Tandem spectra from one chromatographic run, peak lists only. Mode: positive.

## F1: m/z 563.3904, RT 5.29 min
strong (>30%): 109.1001 221.1188 251.0872 295.1978 387.2183 421.2417 512.1599 543.3184 560.3157 561.3604

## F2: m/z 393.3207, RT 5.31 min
strong (>30%): 95.0888 126.0528 229.1573 268.2671 269.2568 290.2347 291.2573 335.3043 355.2909 391.2247

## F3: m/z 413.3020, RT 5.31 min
strong (>30%): 119.0884 151.1114 232.9507 281.1382 300.1699 306.2064 349.1360 397.1859 411.2843 411.3468

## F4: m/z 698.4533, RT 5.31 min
strong (>30%): 123.0390 151.1169 380.2386 393.0440 439.2475 586.7094 657.5713 661.4812 694.4565 696.3331

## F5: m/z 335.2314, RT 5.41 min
strong (>30%): 93.0792 102.0926 195.0752 205.1160 216.0520 218.2044 245.0753 290.1619 319.2267 333.2132

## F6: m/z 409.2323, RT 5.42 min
strong (>30%): 167.0659 203.1031 207.0560 255.0953 319.2091 325.1567 365.2061 369.2066 371.2437 407.2404

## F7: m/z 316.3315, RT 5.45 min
strong (>30%): 218.1253 231.1226 241.0417 242.0965 252.1037 259.0970 269.2665 280.2344 281.2114 281.2381

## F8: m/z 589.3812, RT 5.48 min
strong (>30%): 119.0845 125.0938 301.1879 345.1674 371.2020 404.2412 477.3103 560.2884 578.8398 587.3622

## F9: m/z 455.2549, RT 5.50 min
strong (>30%): 235.0058 332.1784 335.2213 348.9950 395.2767 398.0990 412.2030 452.2520 453.1708 453.2834

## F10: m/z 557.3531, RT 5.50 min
strong (>30%): 243.1042 263.1430 275.2071 361.2356 379.1973 499.3337 520.6856 525.3645 550.3232 555.3082

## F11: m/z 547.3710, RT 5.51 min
strong (>30%): 125.1006 272.3158 336.6950 401.6568 433.2621 484.9763 531.3388 531.3801 544.9534 545.3492

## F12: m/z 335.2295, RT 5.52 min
strong (>30%): 107.0541 146.9426 153.0257 179.0977 244.9041 245.0006 287.0992 296.6976 333.1438 333.2027

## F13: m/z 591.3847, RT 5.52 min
strong (>30%): 114.0994 125.0961 209.9011 243.1476 259.1325 280.0281 481.8299 509.2729 548.1635 589.4182

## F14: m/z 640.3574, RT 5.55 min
strong (>30%): 127.0758 270.8853 338.1676 349.1207 367.8885 451.2275 631.3208 637.8432 638.3969 640.3547

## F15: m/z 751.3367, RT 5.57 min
strong (>30%): 437.1909
medium (5-30%): 105.0720 163.1127 227.1969 305.7255 337.1022 371.0596 437.2548 438.1932 749.4174

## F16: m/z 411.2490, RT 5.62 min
strong (>30%): 131.0844 211.0930 243.1593 255.8266 339.9958 347.1967 365.1941 368.1781 408.0303 409.2573

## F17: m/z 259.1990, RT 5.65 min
strong (>30%): 115.0748 123.1226 125.0995 159.1113 171.1130 176.0659 188.1524 189.1118 229.0784 235.9609

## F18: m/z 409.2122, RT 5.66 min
strong (>30%): 122.1009 135.1231 171.9994 192.8855 207.1390 327.0542 348.3067 361.2423 363.6596 369.2102

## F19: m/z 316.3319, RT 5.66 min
strong (>30%): 114.0184 123.1138 127.0376 141.1622 149.0648 161.0654 261.2121 296.2892 299.2736 314.3056

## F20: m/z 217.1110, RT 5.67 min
strong (>30%): 160.9922 161.8645 215.0936 215.1607
medium (5-30%): 198.0467

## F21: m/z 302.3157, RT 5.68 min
strong (>30%): 178.1239 233.2025 246.1978 253.1219 255.2859 266.2888 282.2927 283.0965 284.2967 285.3010

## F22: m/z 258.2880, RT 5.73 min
strong (>30%): 120.0113 123.0785 135.0815 191.0133 210.8966 218.1486 227.8183 240.2666 248.0092 256.3034

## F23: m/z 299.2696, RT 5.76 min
strong (>30%): 120.0353 123.1183 165.1294 235.1304 239.1020 257.2550 263.2490 267.0991 282.2836 284.2927

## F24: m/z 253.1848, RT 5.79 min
strong (>30%): 135.0050 151.1502 166.9705 169.0134 177.1636 188.9777 205.1273 211.1248 235.2003 238.1856

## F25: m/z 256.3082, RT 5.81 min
strong (>30%): 91.0607 110.9767 121.1015 130.9773 191.1781 195.0972 202.1170 219.2078 239.2039 254.1645

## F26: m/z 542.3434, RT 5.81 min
strong (>30%): 111.0438 113.0979 177.1158 201.1138 293.2104 395.2041 449.8876 507.3285 526.3895 540.3016

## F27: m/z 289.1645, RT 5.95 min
strong (>30%): 111.0816 119.0951 120.9658 133.0972 144.0974 193.1179 211.0670 219.0046 233.0899
medium (5-30%): 231.8519

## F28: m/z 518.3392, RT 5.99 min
strong (>30%): 97.1039 201.1620 227.1338 394.7140 442.6610 446.2020 459.2494 460.2773 460.7122 499.3101

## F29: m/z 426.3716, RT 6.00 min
strong (>30%): 87.0291 213.1220 299.1599 312.1582 343.4174 381.3308 383.9274 396.7173 416.2159 424.3307

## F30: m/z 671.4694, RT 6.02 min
strong (>30%): 205.1016 245.1371 293.2207 321.9238 347.2584 470.9563 625.8663 645.3483 653.3865 669.9150

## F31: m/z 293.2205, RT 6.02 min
strong (>30%): 160.1362
medium (5-30%): 124.1138 167.9955 197.0591 219.1666 229.1959 235.1667 275.1598 275.1928 291.1900

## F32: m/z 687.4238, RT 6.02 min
strong (>30%): 179.0732 243.1469 337.1834 472.9624 663.8619 666.3768 685.3865 685.4454 685.9169 687.4333

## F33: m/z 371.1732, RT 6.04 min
strong (>30%): 78.9491 209.0100 264.1335 300.6859 327.2016 328.2121 336.3301 336.6928 368.6586 369.2397

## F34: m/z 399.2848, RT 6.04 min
strong (>30%): 156.1028 181.0838 201.0400 281.2403 339.1223 357.1469 358.8055 397.1819 397.2273 397.2950

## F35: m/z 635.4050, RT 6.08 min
strong (>30%): 138.0836 297.1453 319.2150 404.2352 407.2859 604.7465 609.1052 626.8558 633.3617 633.4228

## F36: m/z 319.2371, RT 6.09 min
strong (>30%): 85.0078 106.0880 111.0814 139.8385 229.1232 248.0994 256.0773 283.1628 291.1383 301.2108

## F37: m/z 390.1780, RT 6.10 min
strong (>30%): 111.0876 194.2445 206.0715 287.1823 309.9427 342.1896 349.1318 361.2603 367.1490 388.2515

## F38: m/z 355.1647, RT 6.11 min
strong (>30%): 223.0608 295.1661 296.2921 313.1794 321.3061 330.9920 331.1942 338.3407 353.2223 353.2960

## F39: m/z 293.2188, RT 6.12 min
strong (>30%): 91.0549 142.1236 160.1306 231.1522 249.1634 259.1347 265.1602 275.1992 276.2104 284.1652

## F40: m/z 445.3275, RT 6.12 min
strong (>30%): 135.0095 255.1234 258.9265 276.2004 281.2440 283.2601 342.2156 357.1517 383.1161 408.1224

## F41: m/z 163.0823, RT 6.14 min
strong (>30%): 105.0322 106.0717 107.0455 107.0640 138.8988 145.0856 146.0882 161.1101

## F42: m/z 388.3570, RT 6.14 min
strong (>30%): 132.1074 203.1821 222.0781 257.0789 264.0725 283.2688 284.2559 349.1349 356.7019 358.1919

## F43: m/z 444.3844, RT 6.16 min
strong (>30%): 184.9854 241.1677 247.1288 322.0056 338.3401 356.1533 358.2220 389.2091 398.2283 411.3209

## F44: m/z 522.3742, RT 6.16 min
strong (>30%): 158.0860 163.0310 185.0882 205.1299 214.8364 338.6904 481.0334 507.3615 519.3206 520.3401

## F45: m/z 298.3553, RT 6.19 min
strong (>30%): 158.1888 232.0580 239.0863 239.2094 257.2451 263.2293 265.1507 278.1323 279.1888 279.2203

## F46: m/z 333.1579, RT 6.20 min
strong (>30%): 145.0138 206.8782 224.1562 289.1861 307.1605 313.2067 315.1901 315.9104 331.1055 331.1806

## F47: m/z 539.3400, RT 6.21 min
strong (>30%): 196.1840 209.1630 213.1132 230.1459 231.0858 372.2102 413.2286 519.0050 536.8344 537.3455

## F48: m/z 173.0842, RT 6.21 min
strong (>30%): 107.0147 171.1338

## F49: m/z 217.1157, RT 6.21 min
strong (>30%): 103.8961 103.9488 104.1315 117.0666 174.9928

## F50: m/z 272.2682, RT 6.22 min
strong (>30%): 137.1335 138.8708 142.1261 151.1453 169.0186 230.1429 240.1584 252.0811 256.2405 269.8541

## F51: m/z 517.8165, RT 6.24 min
strong (>30%): 227.1915 261.1568 297.2347 301.1279 485.3114 506.7998 507.3098 515.2925 515.3467 516.2773

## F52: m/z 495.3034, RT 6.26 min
strong (>30%): 365.1376 383.1312 493.3086
medium (5-30%): 205.1097 227.1932 245.1334 289.1280 349.1790 385.2337 455.7734

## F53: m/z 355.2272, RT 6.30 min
strong (>30%): 107.0710 275.2561 338.3449
medium (5-30%): 200.0650 213.2174 219.0690 295.0291 296.2234 319.3112 353.3604

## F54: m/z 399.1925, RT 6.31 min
strong (>30%): 89.0267 125.0933 163.0690 225.2178 227.0463 275.8200 283.2599 283.2648 299.1489 338.1592

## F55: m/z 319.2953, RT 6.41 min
strong (>30%): 151.0978 169.1966 214.9789 317.2068 317.6699
medium (5-30%): 127.1493 133.0829 269.1574 290.1573 315.7751

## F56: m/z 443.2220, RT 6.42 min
strong (>30%): 79.9211 142.9366 158.0734 228.1271 263.7812 289.1585 306.6858 343.2285 441.2697 441.3221

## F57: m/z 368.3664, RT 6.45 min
strong (>30%): 116.9868 195.9457 241.1306 256.9703 277.8997 305.2309 327.1957 328.1990 366.1408 366.2670

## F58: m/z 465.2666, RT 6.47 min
strong (>30%): 385.2909
medium (5-30%): 133.0900 208.1650 215.1805 227.9768 228.9635 231.1247 332.3036 386.2959 463.2924

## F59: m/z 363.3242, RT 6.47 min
strong (>30%): 107.0721 133.0860 177.1155 204.0736 213.2173 251.0925 274.8919 321.1488 341.1888 345.7043

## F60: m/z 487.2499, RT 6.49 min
strong (>30%): 257.1325 419.1916 451.2508 453.3430 485.2874 485.3246
medium (5-30%): 142.9363 382.7219 419.7419 463.1614

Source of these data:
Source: Homo sapiens
Instrument: maXis
Preparation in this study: Moist swabs (50% ethanol), extracted in ethanol-water (1:1); reverse-phase C18 LC, ESI positive, Bruker maXis Impact MS/MS.
This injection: method: electrospray ionization (positive), C18 reverse phase, maXis Impact; material: skin swab; clinical group: healthy; extract: ethanol-water (1:1)
Study: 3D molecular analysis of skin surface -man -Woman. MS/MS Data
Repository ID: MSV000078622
